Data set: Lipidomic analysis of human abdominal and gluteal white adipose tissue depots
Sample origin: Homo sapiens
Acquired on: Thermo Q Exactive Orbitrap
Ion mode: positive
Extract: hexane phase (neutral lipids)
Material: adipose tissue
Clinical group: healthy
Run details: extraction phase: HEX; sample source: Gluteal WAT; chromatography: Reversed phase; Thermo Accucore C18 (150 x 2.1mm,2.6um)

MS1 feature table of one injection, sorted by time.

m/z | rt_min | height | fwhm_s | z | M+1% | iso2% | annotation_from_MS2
862.7504 | 16.21 | 3.9e6 | 24 | 1 | 55 | - | C53H100NO7+
757.5752 | 16.21 | 3.3e6 | 24 | 1 | 48 | 17 |
867.7054 | 16.21 | 3.0e6 | 24 | 1 | 63 | - |
736.6460 | 16.26 | 3.2e7 | 27 | 1 | 51 | 15 |
764.6714 | 16.26 | 4.9e6 | 35 | 1 | 35 | 9 |
914.7814 | 16.26 | 4.0e6 | 19 | 1 | 59 | - |
919.7368 | 16.26 | 3.2e6 | 19 | 1 | 68 | - |
836.7344 | 16.31 | 1.8e6 | 22 | 1 | 57 | - |
841.6890 | 16.31 | 1.4e6 | 19 | 1 | 51 | - |
710.6305 | 16.40 | 1.8e7 | 38 | 1 | 47 | - | TG 40:1, C43H80O6 [M+NH4]+
888.7660 | 16.40 | 6.2e6 | 38 | 1 | 58 | - | C55H102NO7+
893.7211 | 16.40 | 5.0e6 | 38 | 1 | 57 | - | C55H98NaO7+
788.6771 | 16.49 | 2.5e7 | 19 | 1 | 55 | 18 | TG 46:4, C49H86O6 [M+NH4]+
793.6324 | 16.49 | 1.2e7 | 19 | 1 | 55 | 16 | C49H86NaO6+
809.6068 | 16.49 | 2.8e6 | 19 | 1 | 54 | 20 |
762.6616 | 16.58 | 2.4e7 | 35 | 1 | 53 | - | TG 44:3, C47H84O6 [M+NH4]+
767.6168 | 16.58 | 1.2e7 | 35 | 1 | 50 | 14 | C47H84NaO6+
783.5912 | 16.58 | 2.5e6 | 35 | 1 | 52 | 18 |
838.6928 | 16.58 | 2.1e6 | 19 | 1 | 58 | - |
814.6930 | 16.62 | 2.8e7 | 16 | 1 | 55 | 18 | TG 48:5, C51H88O6 [M+NH4]+
819.6482 | 16.62 | 1.3e7 | 19 | 1 | 55 | 17 | C51H88NaO6+
835.6224 | 16.62 | 3.1e6 | 19 | 1 | 59 | 22 |
634.6506 | 16.62 | 2.1e6 | 14 | 1 | 46 | - | C42H84NO2+
812.6777 | 16.71 | 2.8e6 | 14 | 1 | 54 | - | TG 48:6, C51H86O6 [M+NH4]+
864.7088 | 16.71 | 2.7e6 | 19 | 1 | 65 | - | C55H94NO6+
817.6331 | 16.71 | 1.7e6 | 16 | 1 | 58 | - | C51H86O6 [M+Na]+
869.6640 | 16.71 | 1.5e6 | 16 | 1 | 62 | - |
920.3127 | 16.76 | 4.9e6 | 13 | 1 | 87 | 77 |
724.6462 | 16.76 | 2.7e6 | 24 | 1 | 50 | 14 | TG 41:1, C44H82O6 [M+NH4]+
729.6016 | 16.76 | 1.4e6 | 24 | 1 | 47 | 12 | C44H82NaO6+
776.6771 | 16.85 | 2.8e6 | 48 | - | - | - | TG 45:3, C48H86O6 [M+NH4]+
781.6331 | 16.85 | 1.5e6 | 30 | 1 | 53 | 15 |
755.6173 | 16.89 | 1.6e6 | 35 | 1 | 53 | 14 | C46H84O6 [M+Na]+
750.6617 | 16.98 | 3.0e6 | 41 | 1 | 54 | - | TG 43:2, C46H84O6 [M+NH4]+
699.5966 | 17.03 | 4.5e6 | 13 | 1 | 48 | 13 |
897.7492 | 17.03 | 4.0e6 | 38 | 1 | 59 | - |
721.5785 | 17.03 | 2.9e6 | 13 | 1 | 45 | 11 |
869.7212 | 17.03 | 2.6e6 | 37 | 1 | 56 | - |
871.6792 | 17.07 | 5.1e6 | 27 | 1 | 58 | - |
897.6945 | 17.07 | 4.6e6 | 19 | 1 | 59 | - |
866.7778 | 17.07 | 2.8e6 | 43 | 1 | 55 | 15 |
871.7344 | 17.07 | 1.8e6 | 21 | 1 | 53 | 19 |
840.7082 | 17.12 | 1.7e7 | 38 | 1 | 59 | - | TG 50:6, C53H90O6 [M+NH4]+
845.6638 | 17.12 | 7.3e6 | 41 | 1 | 58 | - | C53H90O6 [M+Na]+
861.6376 | 17.12 | 1.6e6 | 41 | 1 | 64 | - |
921.7517 | 17.16 | 7.5e6 | 19 | 1 | 68 | - |
942.7547 | 17.16 | 1.8e6 | 35 | 1 | 68 | - | TG 58:11, C61H96O6 [M+NH4]+
777.6803 | 17.16 | 1.6e6 | 48 | - | - | - |
916.7966 | 17.21 | 1.2e7 | 19 | 1 | 67 | - |
802.6927 | 17.21 | 2.8e6 | 35 | 1 | 50 | - | TG 47:4, C50H88O6 [M+NH4]+
786.6104 | 17.21 | 2.6e6 | 32 | - | - | - |
828.7077 | 17.21 | 1.8e6 | 50 | - | - | - | TG 49:5, C52H90O6 [M+NH4]+
743.6169 | 17.25 | 2.4e7 | 16 | 1 | 52 | 13 |
759.5908 | 17.25 | 4.2e6 | 16 | 1 | 46 | 15 |
738.6618 | 17.30 | 1.3e8 | 19 | 1 | 50 | 14 | TG 42:1, C45H84O6 [M+NH4]+
890.7812 | 17.30 | 2.5e7 | 19 | 1 | 61 | - | C55H104NO7+
895.7362 | 17.30 | 1.1e7 | 19 | 1 | 60 | - |
795.6477 | 17.34 | 3.1e7 | 24 | 1 | 55 | 16 | C49H88NaO6+
811.6226 | 17.34 | 6.1e6 | 21 | 1 | 61 | 21 |
790.6163 | 17.34 | 1.5e6 | 19 | - | - | - |
790.6927 | 17.39 | 2.2e8 | 19 | 1 | 54 | 17 | TG 46:3, C49H88O6 [M+NH4]+
764.6774 | 17.43 | 2.1e8 | 26 | 1 | 51 | 15 |
712.6460 | 17.43 | 5.6e7 | 16 | 1 | 47 | 12 | TG 40:0, C43H82O6 [M+NH4]+
769.6323 | 17.43 | 2.5e7 | 32 | 1 | 52 | 14 |
717.6010 | 17.43 | 6.5e6 | 16 | 1 | 50 | 11 | C43H82O6 [M+Na]+
785.6070 | 17.43 | 4.3e6 | 32 | - | - | - |
816.7723 | 17.43 | 1.8e6 | 19 | 1 | 52 | - |
894.8051 | 17.43 | 1.5e6 | 51 | - | - | - |
816.7084 | 17.47 | 2.8e8 | 26 | 1 | 57 | 18 |
821.6634 | 17.47 | 3.5e7 | 26 | 1 | 55 | 16 |
837.6385 | 17.47 | 7.6e6 | 26 | 1 | 56 | 20 |
864.7656 | 17.47 | 5.8e6 | 43 | 1 | 54 | - | C53H102NO7+
816.6286 | 17.52 | 1.9e6 | 26 | 1 | 54 | - |
916.7403 | 17.52 | 1.7e6 | 13 | 1 | 54 | - |
816.6451 | 17.52 | 1.5e6 | 26 | 1 | 55 | - |
994.3306 | 17.56 | 3.3e6 | 13 | 1 | 87 | 81 |
968.7716 | 17.56 | 1.4e6 | 24 | 1 | 79 | - | TG 60:12, C63H98O6 [M+NH4]+
880.7167 | 17.61 | 1.6e7 | 13 | 1 | 64 | 23 |
885.6706 | 17.61 | 1.9e6 | 11 | 1 | 79 | - |
854.7244 | 17.69 | 2.7e6 | 45 | 1 | 63 | - | TG 51:6, C54H92O6 [M+NH4]+
868.7398 | 17.74 | 1.8e8 | 42 | 1 | 60 | - |
866.7242 | 17.74 | 2.1e7 | 18 | 1 | 59 | - | TG 52:7, C55H92O6 [M+NH4]+
863.6544 | 17.74 | 5.3e6 | 29 | 1 | 57 | - |
860.7341 | 17.74 | 1.4e6 | 21 | 1 | 43 | - |
842.7240 | 17.78 | 1.9e8 | 29 | 1 | 59 | - | TG 50:5, C53H92O6 [M+NH4]+
918.7551 | 17.78 | 2.4e7 | 32 | 1 | 63 | - | TG 56:9, C59H96O6 [M+NH4]+
847.6791 | 17.78 | 2.4e7 | 32 | 1 | 58 | - | C53H92O6 [M+Na]+
923.7100 | 17.78 | 2.8e6 | 37 | 1 | 74 | - |
892.7396 | 17.82 | 2.8e7 | 18 | 1 | 62 | - | TG 54:8, C57H94O6 [M+NH4]+
840.7088 | 17.82 | 2.4e7 | 13 | 1 | 59 | - | TG 50:6, C53H90O6 [M+NH4]+
845.6654 | 17.82 | 3.3e6 | 13 | 1 | 60 | - |
894.7553 | 17.87 | 1.7e8 | 37 | 1 | 62 | 21 |
915.6844 | 17.87 | 5.5e6 | 26 | 1 | 57 | - |
942.7553 | 17.87 | 1.9e6 | 13 | 1 | 66 | - | C61H96O6 [M+NH4]+
899.7102 | 17.91 | 2.3e7 | 32 | 1 | 64 | 21 |
752.6774 | 17.91 | 2.1e7 | 16 | 1 | 50 | 13 | TG 43:1, C46H86O6 [M+NH4]+
944.7709 | 17.91 | 1.8e7 | 24 | 1 | 66 | - | TG 58:10, C61H98O6 [M+NH4]+
757.6329 | 17.91 | 3.4e6 | 18 | 1 | 42 | 11 | C46H86NaO6+
886.7483 | 17.91 | 1.7e6 | 32 | 1 | 64 | - |
804.7091 | 17.96 | 3.2e7 | 21 | 1 | 55 | 17 | TG 47:3, C50H90O6 [M+NH4]+
